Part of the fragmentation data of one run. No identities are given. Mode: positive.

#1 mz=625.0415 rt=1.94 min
over 50% at m/z 622.029.
15 to 50% at m/z 623.032.
up to 15% at m/z 558.016	540.006	477.989	475.993	393.970.

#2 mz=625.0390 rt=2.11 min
over 50% at m/z 622.029.
15 to 50% at m/z 623.032.
up to 15% at m/z 558.016	540.006	477.989	475.993	455.987	393.970.

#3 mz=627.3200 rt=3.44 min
over 50% at m/z 627.319	624.033.
15 to 50% at m/z 625.038.
up to 15% at m/z 623.039	622.036	569.312	542.009	541.005	540.002	477.986.

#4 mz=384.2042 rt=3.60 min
over 50% at m/z 384.202.
15 to 50% at m/z 381.699	381.194	89.061.
up to 15% at m/z 207.056.

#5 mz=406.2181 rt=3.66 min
over 50% at m/z 406.217.
15 to 50% at m/z 403.711.
up to 15% at m/z 403.214	277.095	251.078	246.182	207.051	177.112	149.012	133.087.

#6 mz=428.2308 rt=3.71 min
over 50% at m/z 428.230.
15 to 50% at m/z 425.723.
up to 15% at m/z 426.217	425.218	403.708	403.209	277.097	196.086	133.084	129.053.

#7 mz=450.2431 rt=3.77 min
over 50% at m/z 450.244.
15 to 50% at m/z 447.737	447.234.
up to 15% at m/z 448.738	425.220	365.144	277.093	262.124	251.078	207.053	177.113	133.085.

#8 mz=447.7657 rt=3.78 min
over 50% at m/z 425.216	277.094	262.125	247.091	196.084	177.112	133.085	89.061.

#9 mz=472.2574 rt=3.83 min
over 50% at m/z 472.257.
15 to 50% at m/z 469.248.
up to 15% at m/z 470.254	469.752	447.238	218.099	207.053	196.082	133.083.

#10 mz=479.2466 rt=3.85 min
over 50% at m/z 479.248.
up to 15% at m/z 450.236	181.065	168.053	166.093	144.076	133.087	103.041.

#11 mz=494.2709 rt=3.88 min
over 50% at m/z 494.270.
15 to 50% at m/z 492.266	491.260.
up to 15% at m/z 491.757	332.224	166.089	144.077	89.061.

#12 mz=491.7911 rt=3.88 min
over 50% at m/z 177.113	144.079	133.087	103.038.

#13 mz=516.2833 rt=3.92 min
over 50% at m/z 516.283.
up to 15% at m/z 514.281	513.776	513.275	218.098	177.111	144.077	133.081.

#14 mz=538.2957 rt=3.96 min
over 50% at m/z 538.297.
up to 15% at m/z 536.788	536.284	535.789	535.291	221.140	148.005	144.078	133.086	89.059.

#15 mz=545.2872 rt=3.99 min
over 50% at m/z 545.287.
15 to 50% at m/z 89.059.
up to 15% at m/z 516.278	177.111	133.086.

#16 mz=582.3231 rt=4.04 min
over 50% at m/z 582.323.
up to 15% at m/z 580.322	579.810	579.315	558.019	177.111	166.085	144.079	133.084.

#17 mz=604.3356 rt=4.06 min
over 50% at m/z 604.336.
up to 15% at m/z 602.328	601.831	601.324	177.110	166.091	144.077	133.085	89.061.

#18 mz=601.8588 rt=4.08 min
over 50% at m/z 144.075	133.087.
15 to 50% at m/z 177.112	166.095.

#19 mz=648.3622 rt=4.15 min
over 50% at m/z 648.362.
up to 15% at m/z 645.356	622.026	177.111	166.089	133.085.

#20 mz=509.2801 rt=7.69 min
over 50% at m/z 509.278.
up to 15% at m/z 453.213.

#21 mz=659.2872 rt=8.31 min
over 50% at m/z 659.287.

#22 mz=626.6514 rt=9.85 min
over 50% at m/z 624.034	623.033.
15 to 50% at m/z 541.008.
up to 15% at m/z 625.038	622.032	559.018	542.010	540.007	479.988	478.991	477.987	476.995	395.971	393.968.

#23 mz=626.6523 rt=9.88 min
over 50% at m/z 624.034	623.032.
15 to 50% at m/z 541.010.
up to 15% at m/z 625.035	622.030	559.022	542.011	540.006	478.993	477.993	394.970	393.971	331.954	190.901.

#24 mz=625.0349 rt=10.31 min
over 50% at m/z 622.029.
15 to 50% at m/z 623.031.
up to 15% at m/z 558.016	540.006	477.989	475.993	393.971.

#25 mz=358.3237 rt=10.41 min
over 50% at m/z 219.174.
15 to 50% at m/z 220.177	203.144.
up to 15% at m/z 344.303	343.299	273.222	257.190	217.159	205.159	204.150	177.124	163.112	161.095	83.086.

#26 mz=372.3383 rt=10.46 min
over 50% at m/z 233.189.
15 to 50% at m/z 234.195	217.158.
up to 15% at m/z 218.164.

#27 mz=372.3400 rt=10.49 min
over 50% at m/z 233.189.
15 to 50% at m/z 234.193	217.157.
up to 15% at m/z 218.159	177.127	175.112	173.132.

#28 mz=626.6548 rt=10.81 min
over 50% at m/z 624.035	623.032.
up to 15% at m/z 625.036	622.027	559.017	542.011	541.009	540.004	478.995	477.990	476.996	394.977	331.950	190.899.

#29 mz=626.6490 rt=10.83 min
over 50% at m/z 624.035	623.031.
up to 15% at m/z 625.034	622.024	559.018	542.011	541.005	540.000	478.997	477.996	476.988	456.993	394.971	190.901.

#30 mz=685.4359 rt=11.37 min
over 50% at m/z 685.435.
up to 15% at m/z 190.902.

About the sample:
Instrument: impact
Sample: run type: blank; method: C18 RP-UHPLC, Bruker Maxis Impact, positive mode LC-MS/MS
